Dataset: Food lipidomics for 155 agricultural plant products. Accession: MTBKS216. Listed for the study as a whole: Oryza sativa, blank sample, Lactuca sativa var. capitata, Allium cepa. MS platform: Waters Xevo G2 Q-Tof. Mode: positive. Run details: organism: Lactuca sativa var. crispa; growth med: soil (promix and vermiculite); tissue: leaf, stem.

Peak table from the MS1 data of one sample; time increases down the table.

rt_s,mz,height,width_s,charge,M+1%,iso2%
479,782.566,5.7e2,8,-,-,-
479,971.832,5.1e2,4,1,41,-
479,947.862,4.0e2,7,-,-,-
480,794.721,9.7e2,12,-,-,-
480,966.796,7.9e2,8,-,-,-
480,580.604,7.1e2,3,-,-,-
480,898.552,3.9e2,6,-,-,-
481,832.737,1.5e3,7,1,71,-
481,630.616,7.7e2,9,-,-,-
481,296.329,6.0e2,4,-,-,-
481,691.530,5.5e2,16,-,-,-
481,111.091,5.0e2,15,-,-,-
481,952.797,4.9e2,10,-,-,-
481,717.510,4.1e2,7,-,-,-
481,139.121,4.0e2,8,-,-,-
481,409.396,3.4e2,16,-,-,-
482,829.708,9.9e2,9,1,76,-
482,1036.879,6.5e2,3,-,-,-
482,958.842,4.4e2,9,-,-,-
483,766.640,8.7e2,7,-,-,-
483,631.623,8.1e2,6,-,-,-
483,756.545,5.8e2,9,-,-,-
483,696.477,3.8e2,12,-,-,-
483,646.643,3.8e2,4,-,-,-
483,821.745,1.0e3,9,-,-,-
483,807.763,8.9e2,7,-,-,-
483,699.626,5.9e2,4,-,-,-
483,1129.322,5.2e2,5,-,-,-
483,710.487,5.1e2,6,-,-,-
483,822.759,4.8e2,8,-,-,-
483,279.159,4.6e2,5,-,-,-
483,693.466,4.1e2,6,-,-,-
483,535.441,3.9e2,10,-,-,-
483,657.621,3.8e2,3,-,-,-
483,886.763,3.2e2,5,-,-,-
484,641.579,1.0e3,4,-,-,-
484,699.637,9.6e2,5,1,66,-
484,784.577,4.5e2,8,-,-,-
484,642.594,4.3e2,5,-,-,-
486,588.571,9.5e2,5,-,-,-
486,170.129,7.2e2,13,-,-,-
486,780.663,4.5e2,6,1,59,-
486,964.828,4.5e2,4,-,-,-
486,782.723,9.3e2,2,1,45,-
486,758.557,9.3e2,3,-,-,-
486,149.025,7.6e2,6,-,-,-
486,815.777,5.0e2,4,-,-,-
486,149.934,7.2e2,3,-,-,-
486,784.551,4.1e2,7,-,-,-
487,871.558,1.5e3,2,-,-,-
487,938.796,1.3e3,2,-,-,-
487,659.614,1.2e3,2,1,48,-
487,691.508,8.8e2,4,-,-,-
487,808.545,7.6e2,6,-,-,-
487,689.487,4.3e2,3,-,-,-
487,128.107,3.6e2,2,-,-,-
487,673.476,3.5e2,3,-,-,-
487,957.818,8.1e2,2,-,-,-
487,334.267,6.2e2,4,-,-,-
487,957.857,5.2e2,2,-,-,-
487,710.462,3.9e2,2,-,-,-
487,1052.869,3.4e2,1,-,-,-
487,872.575,1.5e3,5,1,23,-
487,937.768,1.1e3,2,-,-,-
487,888.789,7.1e2,2,-,-,-
487,767.660,4.9e2,3,-,-,-
487,708.679,4.6e2,2,-,-,-
487,970.841,4.6e2,2,-,-,-
487,963.786,4.5e2,2,-,-,-
487,756.571,4.0e2,3,-,-,-
487,712.490,1.3e3,15,-,-,-
487,683.640,1.1e3,1,-,-,-
487,963.814,5.3e2,6,-,-,-
487,338.339,3.2e2,2,-,-,-
488,809.753,6.9e2,5,-,-,-
488,870.751,6.4e2,5,-,-,-
488,948.782,5.3e2,2,-,-,-
488,809.551,4.3e2,5,-,-,-
488,409.385,1.3e3,6,1,25,-
488,815.789,5.0e2,9,-,-,-
488,794.705,3.2e2,3,-,-,-
488,885.778,1.4e3,3,-,-,-
488,963.826,5.2e2,6,-,-,-
488,873.582,4.5e2,5,-,-,-
488,958.815,4.2e2,2,-,-,-
488,783.572,4.1e2,2,-,-,-
489,772.691,1.5e3,5,1,61,-
489,910.785,6.6e2,5,-,-,-
489,1070.338,5.9e2,2,-,-,-
489,794.722,5.4e2,6,-,-,-
489,773.513,5.3e2,2,-,-,-
489,404.773,5.3e2,2,-,-,-
489,994.849,4.3e2,3,-,-,-
489,771.519,9.3e2,2,-,-,-
489,773.718,9.0e2,1,-,-,-
489,897.757,8.4e2,2,-,-,-
489,708.653,4.4e2,2,-,-,-
489,689.504,3.9e2,2,-,-,-
489,857.519,3.5e2,1,-,-,-
489,949.780,3.4e2,2,-,-,-
489,889.546,8.0e2,4,2,128,-
489,774.533,4.1e2,2,-,-,-
489,279.153,3.7e2,2,-,-,-
489,808.549,6.1e2,7,-,-,-
490,808.738,1.5e3,7,-,-,-
490,715.511,7.0e2,10,-,-,-
490,889.527,6.1e2,4,-,-,-
490,889.804,4.3e2,7,-,-,-
490,822.740,4.1e2,3,-,-,-
490,710.472,3.7e2,6,-,-,-
490,719.467,3.7e2,5,-,-,-
490,809.563,3.3e2,9,-,-,-
490,784.574,3.2e2,2,-,-,-
490,696.469,3.2e2,8,-,-,-
490,924.797,9.5e2,3,-,-,-
490,241.209,6.3e2,3,-,-,-
490,125.109,3.6e2,4,-,-,-
491,1022.894,1.4e3,5,1,91,-
491,147.933,8.8e2,13,-,-,-
491,538.435,6.8e2,4,-,-,-
491,956.811,3.5e2,5,-,-,-
491,688.467,3.3e2,5,-,-,-
491,1090.825,3.2e2,3,-,-,-
491,887.786,1.4e3,7,-,-,-
491,888.803,1.2e3,7,-,-,-
491,575.488,5.3e2,3,-,-,-
491,782.587,3.5e2,4,-,-,-
491,717.521,3.3e2,7,-,-,-
492,713.494,7.4e2,7,-,-,-
492,949.810,4.9e2,5,-,-,-
492,851.718,4.3e2,5,-,-,-
492,892.532,4.2e2,3,-,-,-
492,782.555,4.0e2,5,-,-,-
492,118.087,3.7e2,9,-,-,-
492,696.660,3.4e2,5,-,-,-
493,893.701,1.4e3,8,1,51,-
493,988.853,1.4e3,7,1,72,-
493,702.622,6.3e2,5,-,-,-
493,946.800,5.3e2,4,-,-,-
493,960.810,3.9e2,8,-,-,-
493,199.168,3.8e2,8,-,-,-
494,942.815,1.6e3,5,1,61,27
494,848.767,1.5e3,7,-,-,-
494,582.613,9.6e2,6,-,-,-
494,1002.872,8.6e2,8,1,69,36
494,902.798,6.6e2,8,1,42,-
494,601.563,6.5e2,5,-,-,-
494,894.548,6.4e2,14,-,-,-
494,835.748,5.1e2,3,-,-,-
494,873.621,4.5e2,7,-,-,-
494,870.704,3.4e2,10,-,-,-
494,946.813,3.3e2,7,-,-,-
494,691.511,7.1e2,15,-,-,-
494,809.744,6.1e2,2,-,-,-
494,797.732,5.7e2,2,-,-,-
494,565.588,5.7e2,8,-,-,-
494,928.807,5.1e2,8,1,75,-
494,963.636,4.5e2,2,-,-,-
495,673.675,1.4e3,5,-,-,-
495,704.629,1.2e3,10,1,47,-
495,410.385,6.9e2,8,-,-,-
496,674.686,7.1e2,6,-,-,-
496,689.492,5.7e2,5,-,-,-
496,766.644,4.2e2,5,-,-,-
496,750.767,3.6e2,5,-,-,-
496,806.553,3.5e2,5,-,-,-
496,895.572,3.5e2,6,-,-,-
496,665.685,1.6e3,5,-,-,-
496,834.764,1.5e3,7,-,-,-
496,666.678,1.1e3,5,-,-,-
496,665.656,7.1e2,5,-,-,-
496,969.830,7.0e2,5,-,-,-
496,734.742,5.5e2,4,-,-,-
496,716.505,5.3e2,8,-,-,-
496,710.740,5.1e2,5,-,-,-
497,691.498,6.2e2,8,-,-,-
497,1014.874,4.5e2,11,1,88,-
497,1233.846,4.1e2,4,-,-,-
497,535.444,3.5e2,6,-,-,-
498,494.472,1.4e3,6,-,-,-
498,763.707,9.6e2,7,-,-,-
498,1231.871,6.2e2,8,-,-,-
498,683.702,5.4e2,7,-,-,-
498,919.708,5.2e2,5,-,-,-
498,785.554,4.1e2,9,-,-,-
499,992.847,1.3e3,7,1,68,-
499,813.564,8.7e2,4,-,-,-
499,904.741,7.6e2,5,-,-,-
499,736.704,4.0e2,6,-,-,-
499,725.684,4.0e2,7,-,-,-
500,706.702,1.0e3,4,1,29,-
500,968.829,4.9e2,11,-,-,-
500,862.784,4.3e2,3,-,-,-
501,690.523,9.8e2,3,-,-,-
501,632.632,9.3e2,4,-,-,-
501,903.749,9.1e2,10,-,-,-
501,860.780,6.9e2,8,-,-,-
502,688.498,6.8e2,6,-,-,-
502,705.639,3.6e2,4,-,-,-
502,784.555,1.0e3,10,-,-,-
